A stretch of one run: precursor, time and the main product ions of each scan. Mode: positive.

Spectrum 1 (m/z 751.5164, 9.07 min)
moz:751.515, abundance:100

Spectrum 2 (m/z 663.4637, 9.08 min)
moz:663.464, abundance:100

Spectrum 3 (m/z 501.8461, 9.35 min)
moz:133.081, abundance:100;
moz:144.075, abundance:79;
moz:177.107, abundance:89;
moz:221.129, abundance:97;
moz:333.183, abundance:84;
moz:377.212, abundance:90

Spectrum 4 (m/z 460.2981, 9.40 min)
moz:133.085, abundance:10;
moz:144.079, abundance:9;
moz:177.111, abundance:19;
moz:377.209, abundance:11;
moz:437.241, abundance:9;
moz:457.340, abundance:7;
moz:460.297, abundance:100

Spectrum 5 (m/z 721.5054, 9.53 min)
moz:721.344, abundance:2;
moz:721.505, abundance:100

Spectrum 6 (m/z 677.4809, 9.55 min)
moz:283.261, abundance:1;
moz:677.481, abundance:100

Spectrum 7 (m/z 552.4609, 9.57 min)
moz:109.101, abundance:4;
moz:155.100, abundance:4;
moz:199.131, abundance:100;
moz:200.134, abundance:15;
moz:283.265, abundance:5;
moz:309.276, abundance:95;
moz:310.280, abundance:39;
moz:311.284, abundance:6;
moz:552.461, abundance:31

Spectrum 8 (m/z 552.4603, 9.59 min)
moz:109.105, abundance:5;
moz:199.132, abundance:97;
moz:200.134, abundance:15;
moz:309.276, abundance:100;
moz:310.279, abundance:26;
moz:311.283, abundance:6;
moz:552.459, abundance:22

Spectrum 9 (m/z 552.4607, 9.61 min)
moz:123.115, abundance:4;
moz:199.131, abundance:78;
moz:200.134, abundance:10;
moz:309.276, abundance:100;
moz:310.279, abundance:23;
moz:311.293, abundance:5;
moz:552.456, abundance:22

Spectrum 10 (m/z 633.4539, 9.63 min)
moz:599.392, abundance:3;
moz:633.452, abundance:100

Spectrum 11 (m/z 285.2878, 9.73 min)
moz:242.281, abundance:10;
moz:243.287, abundance:3;
moz:285.287, abundance:100

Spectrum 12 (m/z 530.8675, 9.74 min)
moz:133.084, abundance:100;
moz:144.074, abundance:51;
moz:166.086, abundance:61;
moz:177.109, abundance:95;
moz:188.098, abundance:44;
moz:333.180, abundance:38;
moz:377.211, abundance:58;
moz:421.237, abundance:62;
moz:481.269, abundance:49;
moz:507.283, abundance:59;
moz:525.280, abundance:41

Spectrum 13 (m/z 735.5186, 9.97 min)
moz:133.080, abundance:3;
moz:735.518, abundance:100

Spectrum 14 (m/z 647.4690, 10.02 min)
moz:133.087, abundance:2;
moz:647.469, abundance:100

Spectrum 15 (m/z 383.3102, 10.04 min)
moz:324.323, abundance:9;
moz:338.373, abundance:21;
moz:350.373, abundance:10;
moz:368.386, abundance:44;
moz:383.310, abundance:100

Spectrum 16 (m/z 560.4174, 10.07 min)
moz:559.415, abundance:100;
moz:560.417, abundance:30

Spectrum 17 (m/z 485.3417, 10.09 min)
moz:157.120, abundance:11;
moz:269.242, abundance:6;
moz:283.259, abundance:15;
moz:284.263, abundance:5;
moz:427.326, abundance:5;
moz:485.341, abundance:100

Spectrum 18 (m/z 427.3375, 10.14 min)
moz:339.322, abundance:11;
moz:340.331, abundance:4;
moz:427.338, abundance:100

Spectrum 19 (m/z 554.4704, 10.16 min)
moz:133.086, abundance:6;
moz:199.131, abundance:78;
moz:200.135, abundance:10;
moz:311.292, abundance:100;
moz:312.295, abundance:24;
moz:327.200, abundance:4;
moz:554.476, abundance:32

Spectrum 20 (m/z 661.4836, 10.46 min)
moz:659.459, abundance:3;
moz:661.483, abundance:100

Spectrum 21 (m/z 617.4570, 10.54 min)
moz:617.456, abundance:100

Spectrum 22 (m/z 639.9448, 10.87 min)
moz:133.083, abundance:100;
moz:144.074, abundance:60;
moz:166.089, abundance:75;
moz:177.109, abundance:84;
moz:289.162, abundance:36;
moz:333.184, abundance:29;
moz:377.211, abundance:53;
moz:421.240, abundance:32

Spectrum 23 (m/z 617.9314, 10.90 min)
moz:133.084, abundance:31;
moz:144.071, abundance:17;
moz:166.088, abundance:12;
moz:177.111, abundance:48;
moz:188.098, abundance:13;
moz:333.187, abundance:11;
moz:378.214, abundance:12;
moz:421.243, abundance:11;
moz:615.443, abundance:100

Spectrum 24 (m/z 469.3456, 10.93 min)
moz:188.126, abundance:5;
moz:467.370, abundance:5;
moz:469.348, abundance:100

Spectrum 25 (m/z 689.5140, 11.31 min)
moz:687.506, abundance:4;
moz:689.517, abundance:100

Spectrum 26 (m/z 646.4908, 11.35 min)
moz:645.491, abundance:100;
moz:646.489, abundance:38

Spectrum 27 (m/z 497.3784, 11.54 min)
moz:437.357, abundance:11;
moz:438.364, abundance:5;
moz:495.400, abundance:4;
moz:497.379, abundance:100

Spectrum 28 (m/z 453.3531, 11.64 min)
moz:310.305, abundance:5;
moz:311.322, abundance:5;
moz:393.326, abundance:9;
moz:453.353, abundance:100

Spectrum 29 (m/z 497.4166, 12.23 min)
moz:311.292, abundance:6;
moz:494.560, abundance:15;
moz:495.568, abundance:12;
moz:497.416, abundance:100

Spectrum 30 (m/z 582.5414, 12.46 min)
moz:227.196, abundance:9;
moz:228.204, abundance:5;
moz:253.213, abundance:5;
moz:255.228, abundance:95;
moz:256.233, abundance:21;
moz:269.247, abundance:5;
moz:281.247, abundance:8;
moz:283.260, abundance:100;
moz:284.263, abundance:24;
moz:285.269, abundance:5;
moz:309.276, abundance:8;
moz:311.291, abundance:15;
moz:312.292, abundance:5;
moz:580.527, abundance:7;
moz:582.540, abundance:34

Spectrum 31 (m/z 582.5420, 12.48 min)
moz:227.197, abundance:10;
moz:253.213, abundance:3;
moz:255.228, abundance:79;
moz:256.230, abundance:15;
moz:269.241, abundance:3;
moz:283.261, abundance:100;
moz:284.265, abundance:27;
moz:311.289, abundance:7;
moz:312.286, abundance:4;
moz:580.526, abundance:4;
moz:582.540, abundance:20

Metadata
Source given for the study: Homo sapiens
Mass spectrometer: maXis
Run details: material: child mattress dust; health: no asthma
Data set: Mattress Dust
Keywords: asthma
